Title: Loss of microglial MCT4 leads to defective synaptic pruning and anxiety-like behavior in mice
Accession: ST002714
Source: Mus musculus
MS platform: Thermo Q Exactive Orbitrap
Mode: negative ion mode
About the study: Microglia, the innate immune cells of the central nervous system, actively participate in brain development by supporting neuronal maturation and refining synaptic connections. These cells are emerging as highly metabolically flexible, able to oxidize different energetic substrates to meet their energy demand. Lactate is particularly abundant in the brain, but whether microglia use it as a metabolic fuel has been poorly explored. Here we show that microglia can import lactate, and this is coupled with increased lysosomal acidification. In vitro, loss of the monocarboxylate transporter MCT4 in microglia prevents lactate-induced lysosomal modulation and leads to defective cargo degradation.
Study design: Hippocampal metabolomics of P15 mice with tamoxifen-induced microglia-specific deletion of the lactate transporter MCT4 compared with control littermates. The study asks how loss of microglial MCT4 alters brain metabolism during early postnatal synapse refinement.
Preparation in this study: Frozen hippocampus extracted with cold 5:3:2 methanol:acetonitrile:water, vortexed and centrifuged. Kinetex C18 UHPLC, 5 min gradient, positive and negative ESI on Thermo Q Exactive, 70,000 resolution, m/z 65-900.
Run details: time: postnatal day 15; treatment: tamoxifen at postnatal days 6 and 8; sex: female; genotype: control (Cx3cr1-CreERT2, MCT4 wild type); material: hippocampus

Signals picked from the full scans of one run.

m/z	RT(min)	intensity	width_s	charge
99.044	0.53	2.3e4	2	-
182.995	0.53	2.1e4	1	-
131.046	0.53	2.0e4	2	-
144.065	0.53	2.0e4	2	-
318.093	0.53	1.7e4	1	-
368.040	0.53	1.0e4	2	-
421.987	0.53	5.3e4	2	-
306.066	0.53	5.3e4	3	-
456.052	0.53	4.8e4	1	-
145.049	0.53	4.5e4	3	-
464.080	0.53	4.1e4	1	-
98.954	0.53	4.0e4	2	-
604.069	0.53	3.9e4	2	-
422.985	0.53	3.5e4	1	-
423.982	0.53	3.0e4	1	-
309.039	0.53	2.4e4	2	-
498.076	0.54	1.0e5	1	-
268.916	0.54	8.2e4	1	-
497.092	0.54	6.9e4	1	-
307.958	0.54	6.1e4	2	-
336.050	0.54	5.6e4	3	-
393.043	0.54	4.0e4	1	-
210.028	0.54	3.9e4	3	-
328.936	0.54	3.3e4	1	-
317.098	0.54	3.2e4	3	-
248.934	0.54	3.2e4	1	-
167.521	0.54	2.5e4	2	-
560.079	0.54	1.8e4	1	-
103.002	0.54	6.4e4	3	-
246.939	0.54	6.2e4	2	-
308.955	0.54	5.8e4	1	-
210.909	0.54	4.9e4	1	-
429.020	0.54	4.4e4	2	-
202.949	0.54	3.4e4	2	-
382.100	0.54	3.2e4	1	-
352.045	0.54	3.1e4	2	-
333.028	0.54	3.0e4	2	-
399.009	0.54	2.9e4	1	-
340.061	0.54	2.2e4	3	-
588.074	0.54	1.8e4	2	-
199.000	0.55	9.4e4	3	-
577.058	0.55	8.8e4	2	-
87.007	0.55	7.5e4	3	-
268.983	0.55	6.9e4	2	-
230.990	0.55	6.4e4	2	-
382.549	0.55	5.8e4	2	-
197.894	0.55	5.7e4	2	-
459.031	0.55	5.2e4	2	-
398.025	0.55	4.8e4	2	-
284.978	0.55	4.7e4	1	-
386.033	0.55	3.6e4	2	-
417.020	0.55	3.4e4	2	-
213.016	0.55	2.5e4	1	-
111.007	0.56	1.0e5	4	-
208.961	0.56	9.5e4	2	-
738.946	0.56	9.2e4	1	-
424.965	0.56	9.0e4	1	-
154.974	0.56	8.0e4	2	-
138.979	0.56	7.9e4	3	-
671.075	0.56	6.4e4	2	-
198.917	0.56	5.3e4	2	-
709.120	0.56	4.6e4	2	-
281.969	0.56	4.6e4	5	-
178.883	0.56	3.0e4	2	-
131.034	0.56	2.8e4	3	-
333.059	0.56	1.0e5	2	-
371.014	0.56	9.8e4	2	-
288.083	0.56	8.9e4	3	-
558.003	0.56	7.4e4	1	-
564.975	0.56	7.4e4	2	-
363.981	0.56	6.7e4	1	-
275.125	0.56	6.5e4	3	-
466.997	0.56	6.3e4	2	-
363.034	0.56	4.8e4	4	-
260.088	0.56	4.5e4	3	-
585.076	0.56	3.6e4	2	-
379.946	0.56	3.2e4	2	-
86.760	0.56	3.1e4	2	-
547.120	0.56	3.0e4	2	-
341.999	0.57	1.0e5	1	-
251.988	0.57	1.0e5	2	-
560.139	0.57	1.0e5	1	-
203.066	0.57	9.2e4	2	-
241.011	0.57	9.0e4	2	-
320.054	0.57	8.9e4	3	-
189.051	0.57	8.6e4	2	-
253.049	0.57	8.6e4	2	-
233.077	0.57	7.8e4	2	-
331.071	0.57	7.7e4	2	-
258.038	0.57	7.4e4	2	-
248.968	0.57	7.3e4	2	-
231.098	0.57	7.0e4	2	-
226.995	0.57	6.8e4	4	-
85.028	0.57	6.5e4	5	-
315.080	0.57	5.9e4	2	-
523.056	0.57	4.9e4	1	-
257.006	0.57	4.7e4	3	-
80.962	0.57	4.4e4	3	-
397.039	0.57	4.3e4	2	-
183.969	0.57	4.2e4	3	-
301.065	0.57	3.9e4	2	-
338.988	0.57	3.1e4	3	-
193.034	0.57	2.8e4	2	-
150.888	0.57	2.1e4	4	-
475.989	0.57	1.0e5	1	-
294.029	0.57	1.0e5	2	-
204.003	0.57	9.6e4	4	-
344.075	0.57	9.0e4	1	-
684.011	0.57	8.3e4	2	-
321.087	0.57	8.2e4	2	-
105.018	0.57	7.9e4	2	-
290.088	0.57	7.4e4	2	-
279.083	0.57	7.4e4	2	-
72.991	0.57	7.2e4	6	-
112.953	0.57	7.2e4	2	-
224.923	0.57	7.1e4	2	-
238.939	0.57	6.7e4	2	-
333.049	0.57	6.3e4	1	-
219.969	0.57	6.0e4	3	-
165.836	0.57	5.9e4	2	-
245.970	0.57	5.6e4	2	-
155.864	0.57	5.4e4	1	-
586.035	0.57	5.2e4	1	-
628.081	0.57	4.8e4	2	-
263.070	0.57	4.7e4	2	-
99.007	0.57	4.3e4	4	-
222.968	0.57	3.7e4	2	-
163.839	0.57	3.7e4	2	-
156.924	0.57	3.6e4	3	-
345.024	0.57	3.4e4	5	-
413.072	0.57	3.3e4	2	-
130.956	0.57	2.6e4	2	-
400.041	0.57	2.4e4	3	-
219.977	0.58	1.0e5	2	-
502.029	0.58	8.8e4	2	-
530.105	0.58	8.3e4	2	-
98.965	0.58	7.1e4	3	-
145.013	0.58	6.8e4	3	-
116.034	0.58	6.1e4	2	-
179.055	0.58	5.2e4	2	-
189.039	0.58	4.7e4	2	-
138.889	0.58	4.4e4	2	-
432.074	0.58	3.9e4	1	-
643.048	0.58	3.9e4	1	-
287.051	0.58	3.8e4	2	-
470.130	0.58	3.8e4	2	-
357.947	0.58	3.6e4	3	-
95.951	0.58	3.3e4	2	-
523.073	0.58	2.7e4	2	-
185.056	0.58	2.6e4	2	-
446.964	0.58	2.4e4	2	-
261.986	0.58	2.2e4	3	-
220.032	0.58	1.1e5	2	-
493.108	0.58	1.0e5	1	-
175.987	0.58	1.0e5	2	-
241.059	0.58	1.0e5	4	-
242.991	0.58	9.9e4	2	-
182.058	0.58	9.4e4	3	-
489.142	0.58	8.8e4	2	-
587.118	0.58	6.5e4	2	-
426.035	0.58	6.1e4	3	-
309.046	0.58	5.7e4	3	-
122.984	0.58	5.5e4	3	-
479.092	0.58	5.1e4	1	-
542.008	0.58	4.8e4	2	-
134.045	0.58	4.7e4	2	-
585.051	0.58	3.8e4	1	-
163.023	0.58	3.5e4	2	-
100.002	0.58	2.8e4	8	-
449.117	0.58	2.8e4	1	-
627.098	0.58	2.0e4	1	-
613.160	0.59	7.4e4	2	-
693.117	0.59	5.4e4	1	-
152.533	0.59	4.6e4	2	-
217.082	0.59	4.4e4	3	-
529.121	0.59	4.4e4	2	-
281.068	0.59	5.5e4	2	-
142.015	0.59	4.5e4	3	-
199.037	0.59	3.1e4	3	-
189.988	0.59	2.4e4	1	-
146.982	0.59	1.9e4	1	-
303.012	0.59	1.7e4	2	-
259.970	0.60	5.7e4	3	-
197.969	0.60	5.3e4	3	-
243.083	0.60	4.6e4	3	-
406.001	0.60	3.8e4	2	-
239.937	0.60	3.5e4	3	-
247.048	0.60	2.1e4	1	-
134.888	0.60	1.6e4	2	-
328.058	0.61	1.0e5	3	-
154.927	0.61	6.9e4	4	-
217.988	0.61	2.6e4	2	-
232.997	0.61	1.9e4	2	-
120.055	0.61	1.6e4	3	-
247.970	0.61	8.0e4	2	-
347.102	0.61	7.5e4	2	-
137.034	0.61	3.9e4	2	-
164.956	0.61	3.3e4	2	-
211.038	0.61	1.8e4	2	-
232.093	0.61	1.6e4	2	-
187.096	0.62	9.2e4	1	-
132.980	0.62	7.5e4	2	-
146.960	0.62	3.8e4	2	-
229.998	0.62	3.7e4	2	-
177.967	0.62	3.6e4	2	-
76.968	0.62	3.0e4	2	-
496.087	0.62	2.9e4	2	-
84.989	0.62	2.9e4	2	-
172.957	0.62	2.4e4	2	-
240.942	0.62	2.3e4	2	-
158.892	0.62	1.9e4	2	-
189.863	0.62	1.8e4	2	-
234.975	0.63	1.1e5	2	-
115.039	0.63	7.4e4	2	-
236.971	0.63	3.9e4	2	-
95.979	0.63	2.5e4	2	-
103.002	0.63	1.0e5	2	-
277.032	0.63	9.0e4	1	-
266.088	0.63	6.0e4	2	-
91.029	0.63	5.6e4	8	-
100.998	0.63	5.5e4	4	-
221.029	0.64	1.1e5	2	-
223.932	0.64	1.0e5	2	-
292.058	0.64	1.0e5	2	-
113.034	0.64	9.0e4	6	-
515.055	0.64	8.0e4	1	-
284.098	0.64	7.7e4	1	-
471.069	0.64	6.9e4	2	-
217.029	0.64	6.8e4	1	-
346.074	0.64	4.5e4	1	-
307.114	0.64	3.8e4	2	-
396.017	0.64	3.1e4	2	-
65.013	0.64	3.1e4	5	-
459.140	0.64	3.0e4	2	-
286.080	0.64	2.6e4	2	-
73.015	0.64	2.0e4	4	-
87.043	0.64	1.1e5	2	-
282.119	0.64	1.0e5	1	-
243.038	0.64	9.2e4	2	-
291.131	0.64	8.7e4	1	-
268.103	0.64	8.3e4	2	-
121.990	0.64	8.2e4	1	-
112.986	0.64	7.8e4	2	-
250.020	0.64	6.9e4	2	-
125.997	0.64	6.6e4	2	-
72.007	0.64	5.2e4	6	-
376.032	0.64	4.7e4	1	-
101.070	0.64	4.6e4	2	-
254.088	0.64	4.3e4	1	-
646.047	0.64	4.3e4	1	-
281.996	0.64	3.7e4	2	-
100.932	0.64	3.2e4	3	-
141.018	0.64	3.0e4	2	-
80.963	0.64	2.8e4	2	-
271.060	0.64	2.3e4	2	-
164.894	0.64	2.2e4	10	-
73.039	0.64	1.5e4	3	-
381.110	0.65	9.0e4	1	-
108.011	0.65	7.0e4	2	-
128.006	0.65	5.9e4	2	-
316.116	0.65	4.7e4	2	-
84.044	0.65	3.7e4	1	-
299.103	0.65	3.6e4	1	-
150.021	0.65	3.4e4	2	-
280.103	0.65	2.6e4	3	-
93.008	0.65	2.2e4	5	-
269.088	0.65	1.6e4	2	-
410.127	0.65	1.1e5	1	-
146.081	0.65	8.3e4	1	-
220.118	0.65	8.3e4	2	-
632.115	0.65	7.6e4	1	-
898.314	0.66	1.0e5	1	-
166.028	0.66	7.8e4	1	-
113.023	0.66	5.8e4	2	-
892.257	0.66	5.7e4	1	-
533.142	0.66	1.8e4	2	-
466.123	0.66	9.6e4	2	-
189.087	0.66	8.4e4	1	-
291.167	0.66	7.8e4	1	-
89.036	0.66	7.7e4	1	-
165.033	0.66	6.6e4	1	-
298.113	0.66	6.4e4	3	-
385.146	0.66	4.7e4	1	-
97.026	0.66	3.7e4	1	-
472.177	0.66	3.5e4	1	-
274.035	0.66	3.4e4	3	-
621.246	0.66	3.3e4	1	-
288.051	0.66	3.3e4	2	-
609.137	0.66	3.1e4	1	-
430.147	0.66	3.1e4	1	-
527.164	0.66	2.7e4	1	-
539.197	0.66	2.6e4	1	-
490.177	0.66	2.1e4	1	-
359.098	0.66	1.5e4	1	-
149.045	0.67	5.7e4	3	-
359.108	0.67	5.0e4	2	-
212.064	0.67	4.5e4	2	-
166.038	0.67	4.0e4	2	-
341.108	0.67	3.1e4	1	-
313.128	0.67	2.7e4	3	-
418.038	0.67	2.4e4	1	-
253.092	0.67	2.1e4	2	-
161.893	0.67	1.6e4	7	-
484.123	0.68	8.5e4	2	-
293.024	0.68	2.6e4	2	-
165.039	0.68	7.3e4	5	-
342.566	0.68	7.1e4	1	-
222.097	0.68	5.9e4	1	-
198.049	0.68	5.7e4	3	-
209.066	0.68	4.5e4	2	-
254.033	0.68	2.3e4	4	-
228.030	0.68	2.2e4	5	-
214.014	0.68	2.1e4	4	-
102.018	0.68	1.7e4	2	-
73.028	0.69	1.1e5	3	-
523.157	0.69	8.7e4	1	-
223.045	0.69	5.9e4	2	-
298.023	0.69	5.9e4	2	-
334.044	0.69	5.4e4	1	-
401.057	0.69	4.6e4	1	-
68.997	0.69	4.5e4	2	-
168.076	0.69	4.0e4	2	-
348.060	0.69	3.0e4	2	-
336.104	0.69	2.8e4	2	-
160.060	0.69	1.6e4	2	-
127.039	0.69	1.5e4	5	-
124.986	0.69	1.1e5	2	-
208.985	0.69	1.0e5	2	-
290.945	0.69	9.8e4	4	-
146.081	0.69	9.3e4	2	-
131.070	0.69	9.0e4	2	-
251.040	0.69	8.7e4	2	-
177.039	0.69	8.4e4	2	-
101.059	0.69	8.1e4	3	-
314.028	0.69	7.7e4	2	-
254.015	0.69	7.3e4	3	-
175.024	0.69	7.1e4	2	-
288.083	0.69	6.0e4	2	-
341.038	0.69	5.5e4	1	-
272.934	0.69	5.0e4	2	-
332.038	0.69	5.0e4	2	-
338.073	0.69	4.8e4	2	-
279.039	0.69	4.7e4	1	-
187.108	0.69	4.5e4	2	-
130.943	0.69	4.2e4	4	-
171.101	0.69	3.9e4	3	-
326.060	0.69	3.7e4	2	-
373.147	0.69	3.6e4	2	-
391.571	0.69	3.6e4	2	-
210.982	0.69	3.3e4	2	-
163.024	0.69	3.2e4	2	-
308.955	0.69	2.8e4	3	-
150.038	0.69	2.7e4	1	-
539.066	0.69	2.4e4	2	-
303.012	0.69	2.0e4	2	-
245.006	0.69	1.8e4	2	-
255.012	0.69	1.6e4	4	-
110.023	0.69	1.5e4	2	-
142.050	0.69	1.4e4	2	-
132.922	0.69	1.3e4	5	-
154.974	0.69	1.3e4	3	-
241.011	0.70	9.4e4	2	-
134.046	0.70	7.9e4	3	-
161.099	0.70	7.8e4	7	-
157.011	0.70	5.3e4	5	-
243.966	0.70	3.7e4	5	-
289.055	0.70	2.3e4	3	-
320.005	0.70	2.3e4	2	-
299.098	0.70	2.1e4	3	-
265.020	0.70	1.7e4	4	-
188.020	0.70	1.5e4	3	-
181.965	0.70	1.3e4	3	-
168.989	0.70	1.1e4	3	-
265.056	0.70	9.4e3	3	-
152.043	0.71	1.0e5	5	-
237.988	0.71	3.2e4	4	-
196.894	0.71	2.8e4	3	-
163.999	0.71	2.5e4	5	-
176.935	0.71	2.4e4	3	-
201.018	0.71	1.6e4	3	-
228.965	0.71	1.5e4	3	-
236.004	0.71	1.3e4	4	-
239.985	0.71	1.0e4	2	-
307.080	0.71	7.5e3	2	-
136.890	0.71	8.1e4	4	-
186.019	0.71	4.5e4	4	-
194.945	0.71	4.1e4	4	-
115.919	0.71	3.5e4	5	-
174.946	0.71	3.4e4	4	-
135.893	0.71	2.8e4	3	-
220.959	0.71	1.6e4	6	-
187.009	0.71	1.4e4	6	-
138.979	0.71	1.3e4	3	-
199.169	0.71	1.0e4	3	-
141.091	0.71	8.2e3	2	-
256.991	0.71	7.9e3	2	-
338.065	0.72	1.4e4	3	-
202.002	0.72	1.2e4	2	-
190.987	0.72	1.1e4	2	-
137.890	0.72	9.2e3	2	-
